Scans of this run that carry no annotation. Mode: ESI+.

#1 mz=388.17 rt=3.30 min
{"x": [157.036, 175.093, 211.134, 225.156, 241.175, 242.189, 253.225, 256.249, 257.222, 260.230, 270.205, 271.197, 274.108, 275.210, 284.204, 285.242, 288.262, 290.783, 298.197, 302.209, 317.169, 326.371, 328.259, 331.054, 332.133, 342.244, 344.203, 351.344, 352.399, 358.269, 359.226, 360.267, 369.236, 370.190, 371.324, 378.817],
 "abundance": [147, 167, 55, 56, 56, 73, 92, 180, 99, 58, 203, 125, 200, 63, 72, 155, 206, 59, 76, 62, 78, 63, 66, 107, 70, 169, 128, 56, 145, 66, 77, 84, 305, 999, 208, 121]}

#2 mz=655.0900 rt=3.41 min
{"x": [375.186, 438.264, 473.129, 474.157, 491.256, 492.221, 507.250, 509.159, 510.148, 523.298, 525.283, 527.255, 534.224, 539.298, 541.224, 555.354, 566.381, 567.293, 569.369, 592.295, 594.141, 595.220, 596.310, 597.174, 598.270, 609.254, 610.244, 611.281, 618.269, 619.267, 621.924, 622.544, 636.325, 637.347, 638.288, 645.030],
 "abundance": [67, 62, 43, 87, 64, 114, 59, 110, 383, 50, 64, 81, 153, 46, 81, 44, 44, 54, 48, 62, 45, 96, 107, 58, 150, 62, 157, 92, 68, 57, 59, 83, 999, 324, 44, 106]}

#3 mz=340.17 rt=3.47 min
{"x": [148.984, 150.017, 177.184, 178.044, 211.143, 222.181, 226.157, 227.051, 235.188, 241.098, 243.092, 248.927, 249.757, 251.057, 265.103, 266.101, 269.063, 278.109, 280.213, 283.191, 284.179, 294.059, 295.284, 296.221, 304.259, 305.119, 307.235, 308.080, 310.195, 312.272, 322.199, 323.128, 324.231, 325.033, 330.319, 330.949],
 "abundance": [52, 92, 59, 173, 83, 49, 64, 194, 48, 272, 100, 50, 142, 76, 144, 104, 76, 85, 93, 135, 74, 283, 147, 131, 181, 66, 74, 84, 135, 157, 999, 173, 51, 227, 52, 139]}

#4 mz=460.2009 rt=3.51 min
{"x": [177.018, 220.955, 245.138, 263.050, 298.191, 300.119, 309.161, 313.151, 327.140, 328.148, 329.061, 331.136, 343.117, 346.134, 347.161, 353.115, 354.197, 360.227, 371.129, 381.264, 382.298, 383.231, 385.172, 399.235, 400.287, 401.296, 413.219, 415.162, 416.180, 423.242, 424.204, 427.336, 441.182, 442.196, 443.180, 450.504],
 "abundance": [183, 120, 136, 120, 74, 94, 174, 80, 126, 147, 77, 74, 73, 180, 102, 87, 76, 126, 153, 87, 231, 96, 79, 359, 999, 121, 97, 281, 122, 113, 131, 98, 799, 766, 174, 133]}

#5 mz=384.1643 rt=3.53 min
{"x": [170.941, 175.125, 183.165, 211.138, 212.152, 223.028, 229.131, 254.037, 255.288, 265.080, 268.034, 269.216, 270.322, 271.162, 272.125, 273.070, 277.022, 286.135, 287.099, 294.981, 309.194, 310.266, 311.190, 322.191, 325.093, 327.184, 328.272, 338.082, 339.127, 341.123, 349.345, 357.075, 366.345, 367.165, 368.218, 375.806],
 "abundance": [71, 148, 71, 114, 140, 120, 72, 76, 69, 91, 110, 72, 65, 86, 123, 69, 149, 414, 402, 334, 719, 299, 133, 76, 695, 111, 91, 92, 146, 141, 80, 78, 635, 999, 392, 196]}

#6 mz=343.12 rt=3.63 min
{"x": [166.031, 181.029, 183.110, 195.064, 211.047, 212.122, 228.021, 229.156, 230.066, 239.115, 243.135, 253.097, 254.162, 255.184, 267.061, 268.219, 269.164, 270.183, 271.118, 272.089, 283.169, 284.118, 286.286, 296.223, 297.110, 298.104, 299.060, 301.136, 311.033, 312.280, 313.139, 315.046, 324.181, 325.144, 326.120, 326.947],
 "abundance": [50, 141, 71, 60, 372, 78, 97, 450, 134, 53, 65, 92, 166, 71, 59, 51, 57, 57, 94, 122, 192, 168, 90, 140, 291, 72, 158, 94, 93, 68, 56, 73, 496, 999, 494, 185]}

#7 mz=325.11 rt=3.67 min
{"x": [138.011, 165.992, 194.064, 195.198, 210.225, 211.081, 212.034, 225.252, 226.183, 235.117, 237.057, 250.097, 251.142, 252.067, 253.298, 254.228, 255.205, 263.108, 265.143, 267.186, 269.187, 278.320, 279.142, 280.109, 281.119, 283.071, 287.135, 289.101, 292.102, 293.146, 295.099, 296.218, 297.116, 307.140, 308.162, 316.026],
 "abundance": [96, 206, 113, 84, 69, 177, 265, 81, 81, 65, 91, 580, 191, 80, 72, 99, 72, 92, 163, 77, 75, 117, 718, 83, 328, 90, 249, 98, 64, 136, 76, 71, 219, 999, 237, 110]}

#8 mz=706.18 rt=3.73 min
{"x": [287.163, 331.168, 355.846, 419.294, 463.253, 464.168, 507.335, 519.203, 543.314, 544.215, 547.311, 563.279, 575.330, 577.339, 585.411, 590.372, 591.354, 592.308, 616.272, 617.319, 631.231, 632.266, 634.409, 645.253, 646.137, 649.260, 659.386, 661.341, 662.339, 663.433, 670.503, 673.294, 687.320, 688.286, 689.179, 696.669],
 "abundance": [56, 55, 73, 85, 569, 122, 92, 68, 125, 71, 994, 999, 89, 65, 64, 59, 107, 63, 64, 112, 106, 56, 58, 63, 69, 88, 125, 170, 102, 76, 71, 134, 598, 441, 74, 104]}

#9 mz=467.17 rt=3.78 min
{"x": [244.951, 263.124, 279.121, 286.154, 301.075, 303.127, 304.158, 305.089, 311.147, 335.106, 336.117, 347.094, 353.141, 354.102, 376.417, 377.268, 378.144, 393.200, 394.174, 406.268, 407.103, 408.294, 420.169, 421.162, 422.203, 423.151, 430.237, 431.167, 434.188, 435.245, 437.256, 448.167, 449.194, 450.209, 457.500, 458.404],
 "abundance": [368, 101, 140, 90, 63, 89, 127, 251, 65, 71, 106, 194, 87, 79, 203, 577, 64, 118, 220, 66, 180, 110, 99, 118, 276, 155, 99, 98, 84, 226, 63, 783, 999, 330, 177, 60]}

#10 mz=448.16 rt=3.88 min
{"x": [183.147, 261.088, 263.087, 265.166, 282.141, 283.098, 285.084, 300.122, 301.100, 315.063, 316.131, 317.129, 320.149, 327.110, 331.118, 333.118, 334.219, 347.083, 348.133, 373.124, 374.167, 387.138, 401.188, 402.186, 403.151, 404.142, 411.229, 412.243, 415.173, 416.157, 419.173, 420.112, 429.197, 430.196, 431.152, 438.493],
 "abundance": [97, 84, 263, 77, 236, 159, 74, 82, 155, 86, 119, 77, 121, 73, 80, 106, 91, 165, 88, 105, 126, 129, 107, 116, 148, 113, 143, 126, 242, 78, 79, 81, 930, 999, 239, 202]}

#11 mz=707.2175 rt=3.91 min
{"x": [419.413, 463.305, 464.297, 481.370, 507.279, 508.255, 545.272, 547.260, 549.321, 551.453, 576.285, 577.312, 579.241, 587.279, 591.283, 592.231, 594.224, 619.342, 620.372, 633.202, 635.324, 647.245, 651.333, 661.323, 662.338, 663.342, 664.343, 665.391, 671.395, 672.323, 675.317, 676.343, 677.360, 689.324, 690.299, 691.432],
 "abundance": [76, 155, 89, 79, 999, 248, 89, 92, 125, 83, 76, 70, 96, 118, 103, 88, 112, 134, 95, 169, 87, 81, 104, 118, 80, 296, 157, 90, 86, 84, 980, 350, 78, 850, 521, 130]}

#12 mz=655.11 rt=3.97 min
{"x": [283.223, 284.262, 311.301, 440.169, 474.177, 492.135, 493.236, 509.110, 510.211, 523.246, 525.308, 527.266, 534.288, 555.343, 565.205, 567.375, 580.310, 581.196, 583.282, 593.537, 595.256, 596.332, 597.420, 598.229, 599.353, 610.246, 611.271, 618.251, 619.278, 622.340, 623.315, 636.263, 637.258, 638.504, 645.163, 645.928],
 "abundance": [77, 83, 165, 66, 103, 99, 74, 177, 320, 123, 64, 145, 91, 59, 81, 100, 65, 59, 97, 88, 110, 103, 75, 98, 81, 195, 237, 117, 96, 147, 123, 999, 789, 240, 127, 88]}

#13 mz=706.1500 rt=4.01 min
{"x": [419.304, 437.274, 446.147, 463.223, 464.180, 477.231, 503.294, 519.260, 525.128, 543.305, 547.381, 563.262, 575.426, 577.276, 590.326, 591.363, 592.401, 599.160, 603.356, 617.346, 631.276, 645.236, 646.214, 659.420, 661.305, 662.319, 663.498, 669.449, 672.828, 673.464, 674.456, 677.361, 687.229, 688.241, 689.211, 696.723],
 "abundance": [147, 69, 85, 999, 182, 78, 79, 75, 84, 205, 767, 652, 121, 96, 119, 134, 81, 69, 75, 155, 127, 116, 70, 175, 319, 186, 165, 127, 76, 160, 91, 85, 944, 591, 83, 86]}

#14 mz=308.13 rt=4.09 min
{"x": [151.949, 161.875, 167.097, 175.079, 181.029, 193.092, 194.126, 195.009, 211.125, 218.010, 233.129, 234.001, 235.916, 244.198, 246.086, 247.055, 248.055, 251.229, 252.086, 257.216, 259.156, 260.042, 261.258, 262.122, 264.153, 271.950, 276.323, 277.181, 278.036, 280.020, 281.033, 289.133, 290.208, 291.232, 293.068, 299.095],
 "abundance": [140, 98, 74, 71, 77, 85, 72, 882, 77, 73, 247, 610, 147, 74, 160, 883, 77, 170, 165, 67, 106, 262, 118, 689, 420, 216, 70, 67, 90, 531, 76, 348, 999, 256, 84, 144]}

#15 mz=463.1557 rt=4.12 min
{"x": [183.070, 199.031, 263.065, 279.094, 282.158, 298.143, 301.234, 305.072, 331.131, 333.125, 337.146, 338.208, 347.085, 348.160, 349.156, 350.130, 351.104, 365.165, 375.209, 377.278, 389.246, 390.196, 403.074, 404.079, 417.227, 419.226, 420.121, 427.128, 428.129, 431.181, 432.296, 433.275, 445.165, 446.160, 447.157, 454.486],
 "abundance": [103, 111, 121, 116, 209, 112, 103, 209, 109, 131, 525, 84, 178, 94, 145, 170, 105, 92, 95, 166, 85, 100, 146, 98, 92, 275, 139, 155, 119, 269, 93, 89, 999, 912, 221, 158]}

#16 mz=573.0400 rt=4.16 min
{"x": [233.066, 266.050, 284.344, 313.152, 331.216, 345.365, 346.056, 347.124, 381.181, 407.149, 410.376, 411.279, 425.233, 426.218, 441.257, 443.100, 444.290, 451.177, 458.242, 459.214, 461.122, 510.283, 511.529, 512.345, 526.328, 528.277, 529.201, 536.249, 537.247, 540.364, 541.344, 542.657, 554.224, 555.237, 556.171, 563.420],
 "abundance": [118, 56, 64, 93, 125, 54, 262, 53, 82, 78, 95, 71, 89, 54, 69, 73, 56, 196, 52, 147, 56, 70, 54, 62, 59, 163, 88, 81, 63, 69, 64, 79, 999, 493, 121, 92]}

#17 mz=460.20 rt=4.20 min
{"x": [177.002, 221.119, 245.078, 248.008, 263.096, 265.144, 298.107, 300.110, 309.167, 315.195, 327.124, 328.102, 329.128, 346.130, 347.229, 353.226, 360.171, 371.271, 382.298, 383.238, 385.173, 399.289, 400.279, 401.257, 402.413, 413.165, 414.166, 415.171, 416.213, 423.209, 424.178, 441.191, 442.202, 443.199, 450.185, 450.910],
 "abundance": [165, 98, 156, 95, 164, 93, 88, 88, 175, 95, 153, 165, 86, 188, 104, 99, 136, 175, 242, 117, 85, 259, 999, 134, 94, 86, 110, 285, 141, 131, 139, 859, 861, 202, 90, 149]}

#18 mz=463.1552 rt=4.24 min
{"x": [183.042, 199.141, 215.109, 263.119, 279.111, 282.170, 298.134, 301.146, 305.065, 317.143, 331.132, 332.155, 333.138, 337.130, 338.106, 347.092, 348.145, 349.186, 350.145, 351.115, 375.216, 377.218, 390.213, 391.189, 403.178, 404.106, 417.246, 419.192, 420.175, 427.054, 428.179, 431.200, 445.188, 446.167, 447.206, 454.454],
 "abundance": [90, 107, 95, 151, 137, 278, 95, 85, 234, 81, 88, 88, 127, 536, 98, 150, 90, 134, 120, 101, 84, 126, 106, 99, 131, 98, 119, 293, 119, 184, 95, 223, 999, 886, 252, 225]}

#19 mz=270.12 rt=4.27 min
{"x": [109.856, 135.939, 136.936, 137.943, 156.151, 158.081, 173.002, 180.165, 182.115, 183.127, 210.042, 211.077, 224.060, 226.052, 227.028, 228.127, 234.024, 236.060, 238.087, 242.181, 252.037, 253.120],
 "abundance": [24, 195, 73, 49, 23, 30, 26, 64, 39, 24, 141, 615, 103, 29, 21, 43, 35, 23, 85, 37, 356, 999]}

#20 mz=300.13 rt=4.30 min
{"x": [123.098, 135.954, 139.938, 159.005, 169.052, 186.081, 187.104, 201.073, 209.168, 210.054, 210.986, 211.999, 225.027, 226.050, 227.103, 229.111, 239.132, 240.198, 243.103, 253.123, 254.069, 255.096, 256.133, 257.066, 262.914, 264.003, 267.039, 268.141, 269.124, 270.251, 271.057, 272.104, 281.154, 282.151, 283.146, 291.124],
 "abundance": [53, 94, 76, 51, 44, 64, 58, 67, 138, 143, 324, 94, 143, 81, 58, 64, 51, 91, 59, 82, 131, 72, 57, 42, 41, 108, 52, 42, 48, 57, 382, 348, 184, 999, 191, 89]}

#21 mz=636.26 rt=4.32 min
{"x": [270.978, 288.847, 309.251, 324.973, 413.323, 419.194, 455.147, 456.167, 463.219, 464.285, 473.137, 474.237, 483.991, 486.814, 503.211, 504.188, 507.266, 508.983, 547.244, 561.358, 562.224, 563.299, 575.353, 589.315, 591.318, 592.287, 599.289, 600.280, 603.238, 604.380, 605.296, 617.253, 618.204, 619.252, 626.453, 627.302],
 "abundance": [107, 122, 298, 999, 92, 41, 39, 55, 232, 73, 93, 49, 74, 125, 69, 131, 73, 71, 60, 43, 38, 42, 37, 42, 87, 63, 69, 71, 73, 71, 37, 393, 490, 103, 50, 37]}

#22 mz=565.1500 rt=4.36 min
{"x": [321.240, 322.258, 347.202, 349.271, 376.296, 377.323, 383.167, 393.167, 399.248, 401.152, 402.237, 417.170, 419.266, 433.276, 435.242, 451.242, 463.359, 465.339, 477.348, 491.351, 493.327, 504.208, 505.367, 507.358, 508.384, 518.017, 519.237, 520.175, 521.217, 528.272, 532.274, 533.292, 546.221, 547.226, 548.270, 555.436],
 "abundance": [100, 68, 107, 58, 150, 71, 65, 95, 86, 69, 99, 64, 69, 120, 76, 134, 147, 63, 76, 67, 57, 85, 85, 110, 79, 82, 81, 202, 234, 136, 210, 100, 999, 798, 93, 87]}

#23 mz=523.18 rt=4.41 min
{"x": [263.143, 295.016, 330.186, 331.185, 332.358, 349.276, 375.213, 376.305, 381.277, 382.157, 391.332, 393.235, 406.379, 408.357, 419.250, 420.295, 423.042, 433.209, 434.288, 437.367, 449.190, 463.331, 464.423, 466.164, 478.340, 479.288, 481.140, 487.269, 490.404, 491.318, 495.312, 496.389, 504.257, 505.208, 506.228, 511.723],
 "abundance": [227, 97, 80, 87, 128, 125, 101, 264, 97, 103, 98, 257, 105, 87, 86, 278, 92, 142, 101, 240, 85, 530, 144, 137, 243, 378, 84, 109, 133, 124, 98, 118, 850, 999, 235, 109]}

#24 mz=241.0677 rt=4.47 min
{"x": [160.044, 180.985, 181.942, 225.186],
 "abundance": [26, 306, 999, 155]}

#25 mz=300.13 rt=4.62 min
{"x": [135.992, 136.952, 140.072, 159.086, 179.099, 186.180, 187.079, 201.014, 203.056, 209.084, 210.091, 210.997, 212.004, 225.047, 225.975, 227.034, 229.083, 239.236, 240.237, 241.223, 243.206, 253.128, 254.120, 255.120, 256.165, 257.054, 263.158, 264.075, 267.037, 268.101, 270.974, 272.147, 281.125, 282.152, 283.093, 291.200],
 "abundance": [117, 42, 74, 44, 43, 78, 77, 52, 49, 123, 173, 393, 89, 210, 92, 80, 58, 63, 88, 51, 57, 126, 191, 61, 63, 41, 41, 107, 62, 43, 641, 318, 220, 999, 136, 80]}

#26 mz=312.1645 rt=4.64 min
{"x": [102.023, 119.933, 166.058, 177.063, 181.076, 183.051, 194.997, 198.938, 201.018, 213.119, 223.024, 225.104, 227.065, 229.074, 236.978, 239.003, 240.083, 241.093, 242.082, 243.129, 246.965, 252.997, 255.072, 256.186, 257.088, 267.087, 269.128, 271.057, 277.000, 280.264, 281.148, 283.123, 285.097, 295.098, 296.149, 303.904],
 "abundance": [71, 53, 67, 47, 52, 46, 50, 51, 50, 93, 98, 44, 66, 81, 53, 109, 53, 155, 51, 99, 80, 136, 64, 46, 80, 343, 165, 175, 52, 186, 163, 76, 148, 999, 125, 103]}

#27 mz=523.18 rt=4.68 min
{"x": [263.040, 303.150, 332.205, 349.287, 357.213, 360.169, 375.213, 376.210, 393.176, 419.186, 420.309, 424.175, 436.297, 437.344, 443.215, 447.124, 449.247, 450.231, 460.288, 461.261, 462.482, 463.304, 464.549, 465.233, 477.236, 478.268, 479.187, 480.344, 487.309, 490.464, 491.255, 492.454, 504.264, 505.204, 506.232, 513.859],
 "abundance": [157, 65, 89, 85, 83, 78, 86, 126, 113, 104, 197, 71, 83, 219, 68, 87, 69, 90, 77, 89, 95, 430, 88, 152, 313, 169, 492, 96, 129, 108, 89, 85, 999, 776, 102, 95]}

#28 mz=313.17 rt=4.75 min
{"x": [102.029, 119.932, 166.066, 177.033, 181.054, 194.983, 197.114, 200.124, 209.080, 213.093, 223.022, 225.127, 227.155, 229.028, 239.061, 240.089, 241.010, 243.082, 247.036, 249.032, 251.029, 253.076, 255.096, 257.186, 267.045, 268.288, 269.074, 271.076, 280.258, 281.242, 283.173, 284.328, 285.179, 295.116, 296.073, 303.899],
 "abundance": [46, 69, 60, 49, 56, 51, 92, 72, 57, 70, 87, 52, 52, 56, 126, 48, 143, 52, 58, 54, 54, 87, 48, 65, 350, 61, 164, 177, 154, 177, 74, 46, 153, 999, 138, 75]}

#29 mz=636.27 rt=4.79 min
{"x": [271.024, 288.803, 309.324, 324.930, 342.776, 413.156, 419.266, 437.249, 455.115, 456.128, 463.219, 464.167, 472.399, 473.142, 474.167, 483.966, 486.899, 503.335, 504.232, 505.283, 507.362, 531.233, 547.253, 561.387, 562.379, 575.310, 591.353, 592.278, 599.188, 600.277, 603.283, 604.395, 617.361, 618.256, 619.242, 627.067],
 "abundance": [108, 82, 254, 999, 27, 57, 32, 30, 29, 30, 156, 38, 27, 63, 38, 43, 97, 45, 103, 37, 36, 30, 33, 42, 28, 42, 83, 48, 46, 59, 56, 48, 346, 327, 60, 42]}

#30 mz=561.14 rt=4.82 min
{"x": [331.322, 332.268, 349.395, 375.294, 376.340, 395.132, 396.203, 397.329, 398.291, 414.169, 418.786, 419.387, 428.313, 446.168, 447.162, 455.350, 473.269, 485.357, 486.461, 488.207, 489.280, 498.323, 500.157, 503.315, 514.312, 516.367, 517.393, 524.111, 525.284, 528.338, 529.440, 531.717, 532.424, 542.215, 543.255, 544.296],
 "abundance": [173, 108, 225, 100, 77, 85, 78, 76, 202, 77, 75, 91, 72, 70, 114, 81, 91, 81, 100, 78, 69, 99, 103, 70, 99, 278, 171, 146, 127, 129, 86, 107, 77, 999, 740, 123]}

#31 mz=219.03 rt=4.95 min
{"x": [71.937, 73.894, 85.911, 117.976, 129.165, 132.056, 145.059, 158.845, 173.086, 174.191, 175.033, 177.043, 186.994, 191.101, 200.075, 201.018, 202.124, 203.185],
 "abundance": [49, 52, 151, 33, 21, 165, 24, 97, 613, 40, 31, 30, 23, 34, 114, 999, 33, 116]}

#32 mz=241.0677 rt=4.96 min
{"x": [160.045, 180.958, 182.022, 225.112],
 "abundance": [25, 313, 999, 167]}

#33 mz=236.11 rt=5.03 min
{"x": [69.967, 110.027, 110.979, 135.087, 136.066, 139.083, 145.890, 148.033, 150.142, 151.103, 159.014, 162.059, 163.074, 165.839, 167.032, 172.222, 174.176, 175.201, 176.028, 180.193, 182.191, 190.106, 191.064, 191.883, 192.903, 194.016, 194.920, 201.136, 205.206, 206.217, 208.189, 211.984, 218.038, 218.977, 221.058, 227.116],
 "abundance": [62, 220, 321, 65, 113, 61, 34, 50, 70, 58, 118, 145, 643, 176, 319, 38, 65, 50, 153, 229, 32, 999, 134, 127, 79, 121, 56, 39, 261, 104, 914, 61, 773, 185, 162, 482]}

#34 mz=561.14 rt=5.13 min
{"x": [296.142, 332.326, 374.155, 379.173, 393.399, 398.161, 399.100, 402.298, 414.094, 419.255, 447.130, 448.163, 473.270, 486.303, 487.316, 488.343, 489.318, 499.403, 501.248, 502.234, 503.128, 505.219, 514.014, 515.117, 516.253, 517.238, 524.440, 525.404, 528.170, 529.328, 533.279, 539.078, 542.341, 543.289, 544.267, 551.280],
 "abundance": [78, 74, 107, 81, 78, 159, 130, 76, 148, 87, 86, 80, 99, 89, 206, 143, 84, 77, 228, 100, 76, 92, 98, 205, 206, 263, 202, 146, 117, 340, 116, 74, 922, 999, 257, 86]}

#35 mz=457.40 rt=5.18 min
{"x": [157.991, 229.122, 245.057, 380.292, 398.275, 421.180, 438.242, 439.193],
 "abundance": [51, 22, 23, 252, 999, 22, 30, 122]}

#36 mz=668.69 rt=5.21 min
{"x": [419.162, 435.222, 480.959, 507.233, 537.245, 551.244, 552.522, 554.467, 557.346, 569.344, 579.298, 581.238, 593.324, 597.293, 605.128, 606.293, 607.378, 608.288, 609.295, 623.387, 624.326, 625.346, 631.387, 632.280, 633.309, 635.309, 636.336, 637.235, 638.277, 639.320, 640.378, 649.324, 650.331, 651.279, 658.910, 659.731],
 "abundance": [35, 55, 29, 57, 33, 57, 57, 31, 32, 30, 35, 34, 41, 30, 32, 30, 35, 29, 35, 67, 92, 41, 32, 51, 32, 999, 336, 31, 30, 43, 32, 235, 595, 123, 45, 37]}

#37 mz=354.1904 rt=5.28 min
{"x": [210.973, 237.131, 241.148, 242.061, 251.222, 255.213, 265.239, 267.024, 269.035, 279.113, 280.208, 281.168, 282.156, 283.134, 284.340, 284.981, 293.223, 295.205, 307.132, 308.315, 309.146, 310.247, 311.264, 313.152, 319.091, 323.082, 325.195, 336.320, 337.182, 338.200, 339.016, 345.722],
 "abundance": [31, 31, 25, 32, 21, 32, 26, 999, 27, 26, 26, 53, 31, 33, 54, 228, 22, 29, 28, 54, 85, 42, 56, 38, 46, 27, 44, 166, 253, 60, 48, 90]}

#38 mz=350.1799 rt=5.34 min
{"x": [157.022, 189.059, 192.089, 195.040, 210.009, 231.091, 236.261, 237.112, 237.991, 251.082, 272.953, 275.008, 276.145, 277.095, 278.125, 279.223, 288.111, 289.146, 291.122, 292.995, 293.961, 295.028, 304.217, 305.121, 306.109, 307.120, 308.098, 315.017, 318.258, 319.160, 321.149, 323.158, 332.362, 333.166, 334.143, 341.694],
 "abundance": [121, 64, 350, 71, 883, 90, 85, 92, 215, 102, 178, 188, 64, 129, 94, 70, 280, 66, 130, 87, 65, 73, 554, 293, 131, 130, 100, 92, 81, 95, 91, 120, 447, 999, 119, 136]}

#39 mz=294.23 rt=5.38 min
{"x": [129.048, 132.001, 231.166, 248.096, 276.089, 277.105, 284.916],
 "abundance": [392, 80, 23, 57, 999, 156, 23]}

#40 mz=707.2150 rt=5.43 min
{"x": [419.297, 463.242, 465.254, 507.267, 508.227, 545.313, 551.400, 565.512, 576.328, 577.258, 579.296, 587.335, 588.328, 591.253, 592.341, 593.391, 594.239, 607.264, 619.295, 633.352, 635.290, 636.308, 645.322, 661.382, 662.640, 663.326, 664.285, 665.343, 671.211, 672.268, 675.345, 676.362, 679.239, 689.303, 690.341, 691.468],
 "abundance": [71, 131, 84, 895, 188, 100, 81, 66, 74, 67, 87, 113, 64, 90, 99, 72, 92, 98, 164, 74, 80, 67, 69, 126, 110, 232, 124, 74, 129, 83, 999, 269, 65, 684, 506, 71]}

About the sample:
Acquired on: LTQ FT
Sample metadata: run type: medium control
Project: Peanut Pathogen Interactions
Tags: Peanuts, Interactions
Repository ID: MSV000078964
